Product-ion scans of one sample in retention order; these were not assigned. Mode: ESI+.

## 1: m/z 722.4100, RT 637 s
213.132	4
532.311	100
533.318	21
704.592	3
705.548	16

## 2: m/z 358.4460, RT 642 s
357.441	100
357.884	1
357.925	1
357.967	1
357.987	1
358.008	1
358.028	1
358.049	1
358.069	1
358.090	1
358.111	1
358.150	3
358.171	1
358.191	2
358.213	2
358.233	2
358.254	2
358.274	2
358.294	3
358.316	3
358.336	3
358.356	4
358.376	3
358.664	2
358.684	2
358.705	2
358.726	2
358.746	2
358.767	1
358.787	1
358.807	1
358.828	1
358.850	1
358.869	1
358.890	1
358.930	1

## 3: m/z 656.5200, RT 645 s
133.086	12
134.090	3
177.113	3
311.295	80
312.299	100
313.302	79
600.260	2

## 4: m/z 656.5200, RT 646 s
311.319	14
312.323	18
313.311	11
637.890	3
638.813	42
639.516	100
656.523	3

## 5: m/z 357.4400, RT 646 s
123.090	11
137.131	15
153.175	7
155.149	7
169.221	9
171.097	8
197.205	7
199.248	4
209.230	10
213.129	5
223.127	9
227.163	15
229.154	6
239.160	8
253.119	10
266.955	6
269.168	25
271.214	5
273.024	7
280.693	5
283.229	15
285.252	5
287.205	8
295.247	6
297.148	25
299.176	8
311.192	20
312.281	10
316.259	5
321.225	22
325.399	11
327.028	5
329.366	6
335.272	5
339.107	100
340.196	12

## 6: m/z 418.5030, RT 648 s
98.975	3
357.440	16
358.375	2
375.452	4
376.457	100
377.460	25

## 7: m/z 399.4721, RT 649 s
115.104	5
123.116	3
137.103	2
193.177	2
197.093	3
199.089	11
209.093	3
211.197	2
225.195	3
239.175	2
253.200	3
255.259	5
267.157	7
269.197	4
273.298	2
281.146	2
295.281	3
299.144	100
300.043	3
301.112	2
311.292	76
325.216	4
337.341	3
339.153	8
341.210	4
343.290	3
353.271	7
357.271	3
358.434	76
363.297	2
367.161	2
376.443	8
381.233	29
382.269	6
383.160	3

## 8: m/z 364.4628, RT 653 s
113.030	2
115.082	4
123.149	3
155.088	100
157.085	3
203.187	2
209.235	2
247.280	2
251.122	2
263.278	2
265.148	3
277.187	6
293.158	3
303.173	5
304.181	4
305.113	4
306.021	3
307.270	7
319.220	3
321.239	2
323.240	7
329.237	7
346.268	17
347.183	33

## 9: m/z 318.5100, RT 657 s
95.173	87
111.202	100

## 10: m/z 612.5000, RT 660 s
311.374	8
312.386	11
313.349	9
594.778	13
595.524	100

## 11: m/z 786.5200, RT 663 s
311.365	32
364.711	22
422.287	13
445.302	26
467.522	30
503.350	14
532.644	14
544.553	17
568.567	22
576.122	13
587.307	16
597.334	18
634.695	32
636.414	44
637.243	14
649.873	16
656.478	17
679.512	30
699.480	23
701.229	32
723.498	50
724.554	15
726.224	23
727.376	64
728.480	100
729.130	15
730.567	18
733.151	16
742.288	18
750.268	22
751.448	18
768.579	92
769.608	93
775.385	18
778.231	15
781.058	15

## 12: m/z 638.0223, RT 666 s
311.373	30
323.286	2
329.281	4
330.249	5
331.257	5
337.354	4
338.347	5
352.871	3
356.083	3
371.211	2
399.427	3
453.284	18
477.378	2
488.146	3
503.037	4
525.166	3
533.369	2
553.298	5
575.050	2
576.029	3
576.723	4
577.488	5
578.306	4
579.339	6
580.368	3
581.260	100
582.234	68
585.013	3
591.393	3
593.384	20
602.356	4
619.359	7
620.426	50
621.424	10
629.188	49
630.000	7

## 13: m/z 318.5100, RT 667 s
99.104	17
127.135	100
198.195	24
237.274	19
246.724	19
275.045	14
301.190	50

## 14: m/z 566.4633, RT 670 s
548.830	12
549.439	100
550.087	2

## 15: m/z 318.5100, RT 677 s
112.035	37
124.060	41
161.083	28
190.165	34
243.113	17
300.073	43
301.086	100

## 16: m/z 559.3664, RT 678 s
195.004	4
255.234	7
313.157	6
327.203	5
339.158	6
351.288	4
353.277	9
371.160	11
385.241	5
415.410	5
427.283	5
429.279	8
447.371	7
471.362	6
473.676	5
474.430	5
477.418	5
483.299	4
485.389	10
488.019	5
497.499	7
499.210	35
500.921	23
503.189	46
513.281	5
515.277	10
517.195	5
522.916	6
523.696	5
524.445	4
526.388	5
527.572	5
532.588	4
541.235	100
542.449	45
550.406	8

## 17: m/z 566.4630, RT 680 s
311.314	18
548.792	10
549.422	100

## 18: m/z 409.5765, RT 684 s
108.100	6
109.107	100
110.087	3
138.175	3
376.655	42
391.404	13

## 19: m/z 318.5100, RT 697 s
66.970	8
101.129	12
115.151	10
122.143	17
157.100	52
188.195	8
203.100	10
213.252	9
241.286	16
243.193	9
259.135	26
273.053	10
274.301	10
300.352	29
301.215	100
315.904	9

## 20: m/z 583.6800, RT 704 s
219.131	45
252.952	17
264.972	11
297.265	11
337.162	10
339.073	15
353.178	16
355.219	9
395.417	9
407.415	15
409.353	9
442.744	9
453.344	29
455.343	9
485.167	11
493.203	9
495.255	13
498.174	21
499.042	16
501.093	12
507.419	10
509.249	24
510.389	11
517.301	11
523.299	42
524.463	31
525.613	100
526.445	9
527.342	12
538.532	11
539.477	9
547.301	20
548.242	19
551.544	11
565.270	63
566.435	27

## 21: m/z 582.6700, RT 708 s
311.369	8
355.048	7
383.322	8
414.829	10
433.228	8
435.374	7
437.251	7
445.726	7
465.161	9
468.675	8
481.179	10
482.110	9
485.124	8
495.322	20
497.428	23
501.378	7
508.289	8
509.501	13
516.925	9
519.279	7
522.123	29
523.384	32
524.547	47
525.379	22
526.285	22
536.237	10
539.175	7
546.540	12
547.465	18
550.732	12
557.680	17
564.576	47
565.497	100
566.229	7
573.433	14
574.165	8

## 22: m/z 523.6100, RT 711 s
133.085	5
134.091	4
136.106	2
137.113	2
162.111	6
163.095	3
163.117	46
164.101	4
164.124	61
173.079	3
191.090	4
191.112	5
192.096	4
192.119	5
204.100	11
205.106	78
206.112	100
207.118	20
223.139	23
224.145	52
491.587	2
504.599	4
505.604	6
523.613	3

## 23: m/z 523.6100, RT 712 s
163.103	3
164.112	4
205.090	15
206.094	17
207.111	4
223.132	18
224.106	41
225.020	2
365.327	2
463.561	41
491.577	100
505.586	26
506.575	8

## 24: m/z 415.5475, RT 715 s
115.055	100

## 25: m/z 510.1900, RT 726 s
163.060	2
237.080	100
238.080	36
239.077	77
313.098	3

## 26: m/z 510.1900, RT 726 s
237.064	14
238.029	5
239.058	13
313.078	2
460.272	5
461.099	100

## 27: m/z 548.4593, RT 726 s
211.220	8
271.231	7
341.105	6
349.875	12
375.215	11
392.690	9
398.218	8
405.137	5
411.287	5
418.313	7
443.235	7
460.495	8
461.511	6
463.176	14
466.560	8
471.292	11
472.158	8
474.228	6
475.134	8
485.260	8
486.960	7
488.257	26
489.227	35
490.338	42
491.325	8
497.311	6
502.590	10
503.992	24
505.061	10
512.320	12
513.214	30
529.727	13
530.490	64
531.381	100
533.121	8
539.764	17

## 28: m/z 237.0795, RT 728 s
104.027	26
105.091	5
109.120	14
113.127	2
123.083	6
125.134	2
135.097	5
137.131	5
138.135	4
139.065	3
149.153	3
152.015	8
152.981	5
161.076	2
163.187	5
175.209	3
177.187	17
179.105	19
181.211	4
191.210	8
195.136	4
201.245	7
209.133	6
219.110	100
220.072	8

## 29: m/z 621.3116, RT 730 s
215.245	4
241.185	8
271.209	16
279.131	5
335.115	16
433.254	4
453.133	3
509.194	34
565.261	100
603.399	3
621.307	71

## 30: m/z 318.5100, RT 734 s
99.120	20
101.115	6
115.149	8
141.156	5
151.142	3
155.059	6
157.145	38
163.177	4
165.068	9
171.215	4
179.042	3
187.233	4
191.122	11
198.212	3
203.205	8
205.197	4
206.106	6
213.068	3
215.112	3
219.003	5
227.101	4
233.168	5
241.245	3
243.024	14
246.763	3
257.993	6
259.033	3
260.238	4
261.119	7
263.171	5
265.285	3
274.069	8
277.050	5
283.139	13
300.264	22
301.098	100

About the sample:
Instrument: LTQ Velos ETD
Run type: pooled QC
Method: LC-MS/MS lipidomics, positive mode
Data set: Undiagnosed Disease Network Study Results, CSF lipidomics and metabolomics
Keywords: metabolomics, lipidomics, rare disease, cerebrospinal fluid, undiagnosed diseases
